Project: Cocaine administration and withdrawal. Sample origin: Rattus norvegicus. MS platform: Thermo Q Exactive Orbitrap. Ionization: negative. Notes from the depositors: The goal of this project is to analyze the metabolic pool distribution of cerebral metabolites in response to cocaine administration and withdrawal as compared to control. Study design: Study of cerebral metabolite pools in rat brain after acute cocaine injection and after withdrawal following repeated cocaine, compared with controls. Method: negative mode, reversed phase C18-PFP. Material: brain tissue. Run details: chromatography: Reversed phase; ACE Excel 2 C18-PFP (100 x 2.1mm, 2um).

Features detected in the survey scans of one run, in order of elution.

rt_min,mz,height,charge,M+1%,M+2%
5.71,825.4,5.9e3,-,-,-
5.71,913.8,2.1e4,-,-,-
5.71,731.6,1.2e4,-,-,-
5.71,335.5,8.5e3,-,-,-
5.71,337.5,7.9e3,-,-,-
5.71,735.4,7.4e3,-,-,-
5.71,439.6,7.2e3,-,-,-
5.71,567.3,7.1e3,-,-,-
5.71,699.0,7.1e3,-,-,-
5.72,979.6,2.7e4,-,-,-
5.72,583.8,2.5e4,-,-,-
5.72,958.9,2.0e4,-,-,-
5.72,688.7,2.0e4,-,-,-
5.72,622.9,1.4e4,-,-,-
5.72,940.7,1.3e4,-,-,-
5.72,908.3,1.2e4,-,-,-
5.72,585.2,1.1e4,-,-,-
5.72,938.3,1.0e4,1,79,-
5.72,949.1,9.5e3,-,-,-
5.72,701.5,8.3e3,-,-,-
5.72,711.5,7.7e3,-,-,-
5.72,639.2,7.2e3,-,-,-
5.72,598.1,6.6e3,-,-,-
5.73,717.5,3.2e4,-,-,-
5.73,796.1,2.2e4,-,-,-
5.73,964.2,1.0e4,-,-,-
5.73,814.7,7.2e3,-,-,-
5.73,488.5,6.5e3,-,-,-
5.73,982.7,6.4e3,-,-,-
5.73,537.4,6.3e3,-,-,-
5.73,695.4,2.7e4,1,49,-
5.73,619.2,2.2e4,-,-,-
5.73,543.9,1.1e4,-,-,-
5.73,588.3,8.4e3,-,-,-
5.73,852.9,6.2e3,-,-,-
5.73,407.6,5.8e3,-,-,-
5.74,827.7,1.5e4,-,-,-
5.74,854.1,1.4e4,-,-,-
5.74,638.9,1.2e4,-,-,-
5.74,354.6,1.2e4,-,-,-
5.74,300.4,1.1e4,-,-,-
5.74,111.2,9.4e3,-,-,-
5.74,584.2,7.6e3,-,-,-
5.74,640.4,7.5e3,-,-,-
5.75,459.5,3.6e4,1,43,-
5.75,899.6,2.6e4,-,-,-
5.75,709.6,1.5e4,-,-,-
5.75,823.5,1.2e4,-,-,-
5.75,357.2,8.3e3,-,-,-
5.75,819.6,7.8e3,-,-,-
5.75,679.1,2.9e4,-,-,-
5.75,897.0,2.5e4,-,-,-
5.75,496.5,1.9e4,1,27,-
5.75,690.9,1.5e4,-,-,-
5.75,666.8,9.1e3,-,-,-
5.75,997.3,7.3e3,-,-,-
5.75,906.2,6.8e3,-,-,-
5.75,223.1,5.7e3,-,-,-
5.76,675.8,1.6e4,-,-,-
5.76,955.4,1.5e4,-,-,-
5.76,227.2,1.1e4,-,-,-
5.76,395.1,1.1e4,-,-,-
5.76,936.3,1.1e4,1,77,-
5.76,985.6,9.3e3,-,-,-
5.76,703.6,6.9e3,-,-,-
5.76,600.5,6.8e3,-,-,-
5.76,705.6,6.8e3,-,-,-
5.76,986.9,6.0e3,-,-,-
5.76,602.0,5.7e3,-,-,-
5.76,466.5,5.7e3,-,-,-
5.77,375.2,3.7e4,1,16,-
5.77,315.3,2.8e4,1,25,-
5.77,789.6,2.5e4,-,-,-
5.77,959.9,2.2e4,-,-,-
5.77,837.4,1.9e4,-,-,-
5.77,406.6,1.6e4,-,-,-
5.77,404.5,1.4e4,-,-,-
5.77,256.3,1.3e4,-,-,-
5.77,960.4,1.2e4,1,60,-
5.77,491.4,1.1e4,-,-,-
5.77,535.6,1.1e4,-,-,-
5.77,919.6,1.1e4,-,-,-
5.77,373.4,9.6e3,-,-,-
5.77,716.9,9.1e3,-,-,-
5.77,685.7,9.1e3,-,-,-
5.77,564.5,8.7e3,-,-,-
5.77,853.7,8.4e3,-,-,-
5.77,798.7,8.2e3,-,-,-
5.77,405.5,8.0e3,-,-,-
5.77,751.4,6.9e3,-,-,-
5.77,683.5,6.4e3,-,-,-
5.77,368.7,6.3e3,-,-,-
5.78,673.7,3.1e4,-,-,-
5.78,407.1,2.7e4,1,44,-
5.78,868.6,1.9e4,-,-,-
5.78,492.3,1.9e4,-,-,-
5.78,870.0,1.7e4,-,-,-
5.78,417.5,1.2e4,-,-,-
5.78,670.6,1.1e4,-,-,-
5.78,988.7,8.8e3,-,-,-
